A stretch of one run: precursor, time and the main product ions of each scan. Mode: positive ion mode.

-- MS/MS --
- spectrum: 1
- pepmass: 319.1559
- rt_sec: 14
(301.152 501)
(274.138 832)
(256.129 478)
(204.096 820)
(175.117 860)
(158.092 970)
(144.064 551)
(126.021 451)
(116.069 999)
(114.066 606)
(112.085 439)
(110.070 522)
(84.080 863)
(70.064 614)

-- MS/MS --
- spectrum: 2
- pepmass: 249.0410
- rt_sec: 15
(232.117 593)
(214.105 266)
(186.111 471)
(168.101 263)
(161.028 334)
(147.013 336)
(143.018 497)
(142.085 427)
(136.060 405)
(130.086 335)
(129.002 511)
(126.022 278)
(110.069 347)
(84.080 999)

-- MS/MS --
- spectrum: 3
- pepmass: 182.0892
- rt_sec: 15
(138.064 753)
(137.047 200)
(136.079 502)
(136.048 381)
(134.070 650)
(123.044 357)
(120.043 196)
(119.049 527)
(109.075 534)
(107.056 203)
(96.044 803)
(95.057 580)
(91.053 999)
(84.080 400)

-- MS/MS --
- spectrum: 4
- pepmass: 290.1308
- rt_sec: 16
(290.134 999)
(272.123 200)
(244.128 118)
(200.103 119)
(147.094 119)
(146.091 751)
(144.063 120)
(130.087 226)
(126.055 126)
(114.063 132)
(110.071 150)
(97.028 137)
(84.080 550)
(70.064 124)

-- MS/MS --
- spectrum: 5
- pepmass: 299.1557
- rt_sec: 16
(299.158 999)
(256.129 194)
(209.127 656)
(199.105 618)
(196.102 269)
(181.096 310)
(163.086 611)
(136.059 172)
(122.071 244)
(116.069 192)
(110.070 347)
(109.075 481)
(101.058 246)
(84.080 339)

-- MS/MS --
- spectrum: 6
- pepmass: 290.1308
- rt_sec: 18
(290.133 999)
(272.123 167)
(230.113 104)
(200.101 130)
(184.072 129)
(182.092 106)
(175.116 111)
(146.092 619)
(144.064 129)
(126.054 98)
(87.043 103)
(84.080 217)
(84.042 106)
(70.065 105)

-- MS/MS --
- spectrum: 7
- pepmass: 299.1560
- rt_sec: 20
(299.158 999)
(209.127 640)
(199.106 527)
(196.107 273)
(181.096 267)
(163.086 367)
(158.090 212)
(152.055 349)
(144.076 257)
(110.071 220)
(109.075 452)
(101.060 306)
(84.079 196)
(83.048 210)

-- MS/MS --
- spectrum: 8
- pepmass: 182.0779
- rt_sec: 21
(156.064 70)
(138.055 91)
(137.077 79)
(136.075 407)
(123.042 448)
(120.050 81)
(119.049 498)
(113.961 87)
(109.065 65)
(107.047 157)
(98.972 53)
(97.968 246)
(95.048 287)
(91.053 999)

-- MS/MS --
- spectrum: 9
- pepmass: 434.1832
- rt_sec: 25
(416.181 250)
(392.176 450)
(323.156 379)
(306.129 172)
(289.165 352)
(272.142 415)
(267.181 254)
(235.054 219)
(201.070 895)
(169.095 999)
(159.056 198)
(129.138 184)
(127.087 332)
(84.081 352)

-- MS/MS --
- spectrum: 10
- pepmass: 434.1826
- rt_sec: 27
(434.187 999)
(416.177 145)
(392.176 170)
(374.164 107)
(323.157 98)
(306.131 81)
(257.201 89)
(240.168 102)
(218.095 90)
(201.068 368)
(170.099 85)
(169.096 575)
(146.027 76)
(127.086 163)

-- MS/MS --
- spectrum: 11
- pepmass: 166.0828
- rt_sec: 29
(121.082 57)
(120.080 999)
(104.056 47)
(103.054 741)
(93.067 64)
(91.053 70)
(84.960 235)
(79.054 32)
(77.037 62)

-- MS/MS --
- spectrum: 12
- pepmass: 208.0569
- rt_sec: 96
(176.984 70)
(164.063 47)
(163.059 124)
(162.054 999)
(148.036 91)
(144.044 436)
(134.061 317)
(128.947 59)
(116.049 263)
(107.046 61)
(84.961 59)

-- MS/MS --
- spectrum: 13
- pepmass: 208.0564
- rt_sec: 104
(163.057 73)
(162.054 999)
(148.038 86)
(144.044 272)
(134.059 212)
(117.050 39)
(116.049 154)
(107.048 49)
(89.038 33)
(84.959 45)

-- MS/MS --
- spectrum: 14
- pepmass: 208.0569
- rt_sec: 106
(176.981 42)
(163.059 108)
(162.053 999)
(158.970 33)
(148.041 61)
(144.044 407)
(134.058 138)
(116.048 176)
(92.048 44)

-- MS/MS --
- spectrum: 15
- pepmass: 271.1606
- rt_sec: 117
(271.164 999)
(242.925 70)
(171.113 91)
(170.079 74)
(158.927 60)
(154.087 137)
(149.010 55)
(136.074 213)
(131.000 125)
(126.089 88)
(101.059 122)
(100.075 47)
(84.960 55)
(83.048 59)

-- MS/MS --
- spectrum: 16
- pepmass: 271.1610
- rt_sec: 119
(271.164 999)
(253.152 60)
(172.073 53)
(171.113 138)
(154.083 139)
(152.066 52)
(144.102 65)
(136.074 281)
(131.000 125)
(108.082 89)
(101.057 47)
(98.977 48)
(98.097 129)
(94.065 75)

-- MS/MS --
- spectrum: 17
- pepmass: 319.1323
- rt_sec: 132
(319.136 999)
(261.129 125)
(145.100 53)
(133.098 63)
(105.069 55)
(84.080 76)

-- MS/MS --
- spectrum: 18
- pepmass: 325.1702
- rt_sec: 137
(325.175 363)
(323.158 68)
(264.909 49)
(208.114 101)
(207.112 999)
(189.099 160)
(152.072 47)
(120.080 49)
(107.059 85)
(84.080 95)

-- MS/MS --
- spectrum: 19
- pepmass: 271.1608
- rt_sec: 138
(271.164 999)
(171.112 79)
(155.087 23)
(154.086 107)
(152.071 37)
(137.077 34)
(136.075 226)
(126.090 34)
(108.081 81)
(101.058 63)
(98.094 29)
(94.065 50)
(91.053 30)
(80.050 28)

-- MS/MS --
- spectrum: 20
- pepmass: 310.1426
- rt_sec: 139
(310.147 716)
(270.916 72)
(264.142 83)
(252.902 70)
(178.058 58)
(176.089 56)
(147.032 122)
(146.058 64)
(146.026 999)
(129.102 85)
(104.999 68)
(103.036 102)
(100.021 218)
(86.989 64)

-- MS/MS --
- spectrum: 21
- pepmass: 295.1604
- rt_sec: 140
(196.115 113)
(195.112 999)
(177.102 77)
(133.075 249)
(121.076 41)
(101.059 137)
(95.059 68)
(83.048 54)

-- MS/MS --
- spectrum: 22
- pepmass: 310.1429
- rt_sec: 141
(264.140 35)
(260.935 55)
(224.914 32)
(148.028 33)
(147.026 36)
(146.025 999)
(134.090 30)
(116.072 40)
(105.000 90)
(101.025 39)
(100.021 300)
(84.958 32)

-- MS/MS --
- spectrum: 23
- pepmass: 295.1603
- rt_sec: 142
(196.115 118)
(195.112 999)
(177.101 79)
(134.077 34)
(133.075 305)
(121.075 49)
(101.059 163)
(95.060 56)
(83.047 44)

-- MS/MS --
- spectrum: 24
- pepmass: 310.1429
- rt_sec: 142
(310.147 534)
(174.128 30)
(148.025 69)
(147.031 58)
(146.026 999)
(105.001 68)
(100.021 250)
(86.989 39)
(84.081 43)

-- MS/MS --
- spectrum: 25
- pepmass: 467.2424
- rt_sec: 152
(467.249 999)
(425.242 109)
(423.262 89)
(380.220 37)
(363.209 50)
(362.206 326)
(337.259 34)
(319.220 39)
(318.218 141)
(296.159 81)
(193.130 38)
(191.116 59)
(128.106 35)
(84.081 56)

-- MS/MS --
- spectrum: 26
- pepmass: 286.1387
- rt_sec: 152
(286.141 374)
(280.936 53)
(198.091 45)
(189.073 45)
(187.093 137)
(186.090 999)
(170.100 46)
(168.078 58)
(156.080 82)
(147.060 89)
(146.059 112)
(144.078 60)
(115.051 65)
(101.058 63)

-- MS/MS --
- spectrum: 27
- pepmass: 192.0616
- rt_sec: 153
(147.061 160)
(146.059 999)
(135.041 67)
(132.045 58)
(129.051 103)
(128.048 832)
(118.066 39)

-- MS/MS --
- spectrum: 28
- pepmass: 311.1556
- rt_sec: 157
(311.160 999)
(309.181 59)
(295.094 82)
(266.035 52)
(211.107 289)
(209.128 104)
(195.100 56)
(194.117 50)
(193.096 208)
(138.065 66)
(136.039 64)
(112.038 48)
(111.055 50)
(84.044 48)

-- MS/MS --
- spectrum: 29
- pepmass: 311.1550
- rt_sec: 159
(309.182 627)
(293.150 237)
(213.119 178)
(212.111 178)
(211.107 999)
(209.128 412)
(194.117 159)
(193.095 833)
(149.069 106)
(136.039 221)
(129.100 133)
(112.038 159)
(111.056 213)
(110.071 144)

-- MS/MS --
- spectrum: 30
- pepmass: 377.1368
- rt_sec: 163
(377.142 999)
(331.152 95)
(320.141 109)
(319.136 679)
(313.108 59)
(312.116 44)
(295.094 62)
(264.068 43)
(261.130 74)
(257.086 45)
(223.150 46)
(171.089 62)
(128.068 43)
(70.065 53)

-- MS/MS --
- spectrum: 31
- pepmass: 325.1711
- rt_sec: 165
(325.175 999)
(308.164 12)
(307.164 70)
(226.125 34)
(225.122 291)
(208.114 26)
(207.112 188)
(189.103 12)
(163.087 13)
(126.054 73)
(125.070 61)
(124.062 22)
(101.059 34)
(83.047 13)

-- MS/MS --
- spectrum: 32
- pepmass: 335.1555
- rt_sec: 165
(335.159 999)
(294.897 75)
(238.121 54)
(237.135 35)
(236.108 148)
(235.106 966)
(226.906 38)
(205.099 55)
(180.071 44)
(161.130 33)
(135.055 212)
(116.068 35)
(86.095 51)
(84.080 94)

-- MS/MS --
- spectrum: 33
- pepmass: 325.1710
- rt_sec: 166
(325.175 999)
(307.165 88)
(226.125 17)
(225.122 360)
(208.115 31)
(207.113 300)
(189.103 16)
(179.116 17)
(163.086 17)
(126.054 74)
(125.070 55)
(124.062 33)
(101.058 27)
(83.048 17)

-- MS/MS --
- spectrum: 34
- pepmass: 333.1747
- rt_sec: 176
(300.947 118)
(285.139 212)
(267.134 193)
(233.127 999)
(233.090 117)
(213.041 107)
(193.134 105)
(174.092 129)
(134.083 125)
(133.075 296)
(120.080 125)
(116.070 352)

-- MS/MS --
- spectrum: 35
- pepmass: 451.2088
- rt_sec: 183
(451.213 999)
(394.208 47)
(393.208 312)
(321.055 27)
(281.145 25)
(265.103 25)
(253.102 32)
(227.104 30)
(127.035 28)
(120.081 31)
(110.070 49)
(102.056 46)
(84.081 52)
(70.066 26)

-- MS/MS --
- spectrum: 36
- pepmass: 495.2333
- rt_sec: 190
(492.266 122)
(438.246 181)
(437.234 999)
(387.173 160)
(339.202 172)
(280.131 129)
(249.088 119)
(223.152 175)
(211.132 300)
(207.069 116)
(201.120 130)
(120.080 160)
(116.072 297)
(70.064 163)

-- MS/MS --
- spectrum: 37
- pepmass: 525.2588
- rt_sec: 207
(466.222 442)
(465.239 323)
(397.225 392)
(396.225 620)
(378.211 231)
(358.168 294)
(336.191 444)
(333.198 186)
(240.140 159)
(239.137 999)
(196.131 257)
(195.120 168)
(194.117 541)
(84.081 343)

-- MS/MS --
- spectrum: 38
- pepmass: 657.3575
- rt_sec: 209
(657.365 999)
(616.280 41)
(615.282 55)
(495.148 34)
(474.194 38)
(213.117 33)
(177.055 36)

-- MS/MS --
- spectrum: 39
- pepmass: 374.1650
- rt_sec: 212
(265.947 44)
(243.092 68)
(226.088 49)
(225.077 69)
(208.090 50)
(188.032 49)
(171.062 146)
(170.059 999)
(169.074 91)
(84.081 44)

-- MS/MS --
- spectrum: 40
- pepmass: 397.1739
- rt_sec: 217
(235.152 133)
(234.148 999)
(216.138 143)
(192.137 143)
(176.106 114)
(148.075 93)

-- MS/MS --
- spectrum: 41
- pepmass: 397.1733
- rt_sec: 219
(235.151 171)
(234.148 999)
(216.137 170)
(204.102 37)
(192.137 194)
(192.100 33)
(191.129 36)
(176.106 123)
(148.074 102)
(137.082 35)

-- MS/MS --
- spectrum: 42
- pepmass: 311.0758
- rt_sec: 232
(311.079 220)
(245.102 120)
(230.079 49)
(218.023 87)
(173.057 70)
(157.078 65)
(156.076 999)
(156.010 400)
(155.067 61)
(154.060 84)
(141.052 34)
(127.050 38)
(108.043 329)
(92.048 184)

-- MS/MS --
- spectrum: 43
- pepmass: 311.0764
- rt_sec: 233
(311.080 161)
(245.103 105)
(230.079 44)
(218.022 90)
(173.057 99)
(157.078 63)
(156.076 999)
(156.010 385)
(155.067 66)
(154.060 101)
(141.052 37)
(127.049 38)
(108.044 383)
(92.049 248)

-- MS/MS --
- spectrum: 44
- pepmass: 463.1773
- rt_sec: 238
(463.184 999)
(461.280 35)
(461.230 44)
(448.156 36)
(368.221 42)
(350.208 150)
(294.147 33)
(239.138 61)
(196.131 32)
(194.118 214)
(156.076 62)
(129.100 38)
(122.067 36)
(84.084 40)

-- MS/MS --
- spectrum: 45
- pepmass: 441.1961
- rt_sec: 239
(266.155 31)
(265.153 122)
(178.056 140)
(177.054 999)
(149.056 42)
(145.027 356)
(117.032 32)
(89.038 30)

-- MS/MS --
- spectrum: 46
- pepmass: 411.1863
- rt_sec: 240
(370.880 44)
(359.245 63)
(340.960 40)
(336.916 39)
(265.152 95)
(235.146 82)
(235.060 39)
(178.060 57)
(177.053 999)
(149.060 84)
(147.043 367)
(145.028 389)
(119.049 48)
(117.031 58)

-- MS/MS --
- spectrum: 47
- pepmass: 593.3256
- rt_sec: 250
(593.332 161)
(591.317 138)
(470.262 47)
(469.256 82)
(468.249 105)
(467.238 54)
(466.234 41)
(345.175 146)
(344.172 612)
(343.165 999)

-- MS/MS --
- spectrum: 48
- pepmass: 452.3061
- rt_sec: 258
(452.311 999)
(408.323 57)
(407.308 85)
(406.308 343)
(201.162 47)
(156.076 383)
(149.134 36)
(145.100 55)
(112.086 36)
(111.071 38)
(110.071 418)
(109.103 40)
(105.068 50)
(95.060 49)

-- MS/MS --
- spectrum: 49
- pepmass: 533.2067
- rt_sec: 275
(533.215 194)
(531.352 65)
(483.264 76)
(447.239 72)
(435.246 92)
(428.939 46)
(426.079 48)
(417.236 201)
(415.316 76)
(414.271 97)
(413.265 100)
(338.148 50)
(144.935 68)
(142.937 999)

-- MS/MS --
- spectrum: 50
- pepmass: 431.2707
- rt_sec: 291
(431.276 999)
(429.264 56)
(429.229 56)
(373.273 44)
(355.266 101)
(337.253 77)
(201.163 36)
(173.132 45)
(159.114 61)
(149.130 35)
(147.117 58)
(145.100 35)
(119.083 49)
(107.085 47)

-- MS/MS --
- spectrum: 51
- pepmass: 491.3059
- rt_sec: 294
(491.310 280)
(474.299 409)
(473.300 999)
(465.252 708)
(447.245 391)
(405.237 233)
(327.195 431)
(255.170 882)
(183.185 242)
(175.146 232)
(131.086 216)
(130.084 438)
(128.070 282)
(84.080 273)

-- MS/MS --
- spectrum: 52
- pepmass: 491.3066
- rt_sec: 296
(483.265 200)
(482.255 177)
(481.246 539)
(473.299 272)
(465.251 999)
(463.233 349)
(448.246 209)
(447.241 735)
(445.226 195)
(429.230 227)
(411.218 178)
(327.193 185)
(255.170 314)
(130.085 218)

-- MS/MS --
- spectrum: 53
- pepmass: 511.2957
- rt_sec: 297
(493.242 99)
(484.263 123)
(483.263 378)
(474.759 87)
(474.256 158)
(466.257 153)
(465.250 999)
(464.242 103)
(448.242 225)
(447.240 750)
(430.226 79)
(429.229 255)
(412.217 82)
(411.220 122)

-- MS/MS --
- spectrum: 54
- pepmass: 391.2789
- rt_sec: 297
(373.272 168)
(356.266 221)
(355.262 999)
(337.252 236)
(213.163 169)
(199.148 178)
(173.132 179)
(161.132 227)
(159.116 794)
(147.115 262)
(145.100 232)
(135.116 155)
(133.100 281)
(105.069 201)

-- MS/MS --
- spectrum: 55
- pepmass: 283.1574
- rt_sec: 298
(271.119 170)
(233.128 246)
(224.124 861)
(223.117 183)
(215.118 999)
(206.114 459)
(205.104 188)
(197.108 304)
(187.105 158)
(173.131 157)
(159.117 261)
(147.115 145)
(145.099 145)
(95.086 200)

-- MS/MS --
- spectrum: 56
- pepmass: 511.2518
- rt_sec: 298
(484.265 169)
(483.263 429)
(474.762 107)
(474.262 111)
(466.257 288)
(465.252 999)
(456.249 89)
(448.245 167)
(447.240 666)
(445.208 102)
(438.234 72)
(429.232 200)
(411.220 129)
(159.120 77)

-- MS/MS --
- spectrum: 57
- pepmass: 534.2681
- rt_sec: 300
(511.255 136)
(493.247 85)
(484.264 90)
(483.257 302)
(481.248 61)
(467.254 60)
(466.255 263)
(465.253 999)
(448.247 159)
(447.242 620)
(445.225 48)
(430.234 51)
(429.230 301)
(411.223 86)

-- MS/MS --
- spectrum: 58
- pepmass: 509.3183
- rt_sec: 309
(509.326 999)
(481.247 368)
(471.250 98)
(464.244 133)
(463.236 374)
(445.724 125)
(433.234 99)
(415.223 166)
(341.043 100)
(175.145 122)
(159.117 99)

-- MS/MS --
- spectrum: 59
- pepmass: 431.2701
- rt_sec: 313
(431.276 999)
(429.263 138)
(429.211 45)
(143.013 28)
(107.083 28)

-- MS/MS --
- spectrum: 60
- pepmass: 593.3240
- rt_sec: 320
(593.325 48)
(468.243 86)
(343.165 76)
(304.168 74)
(303.170 463)
(181.103 105)
(180.101 999)
(124.073 88)
(119.083 39)

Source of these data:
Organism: Mus musculus
Acquired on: maXis
Preparation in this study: Samples extracted in 1:1 methanol/water with sulfamethazine, homogenized, dried and resuspended with sulfadimethoxine; C18 reversed-phase UHPLC-MS/MS on a Q-Exactive.
Genotype: TH-Cre
Treatment: activating DREADD virus with C21
Material: feces
Time: day 5 of C21
Keywords: mouse, enteric nervous system
Accession: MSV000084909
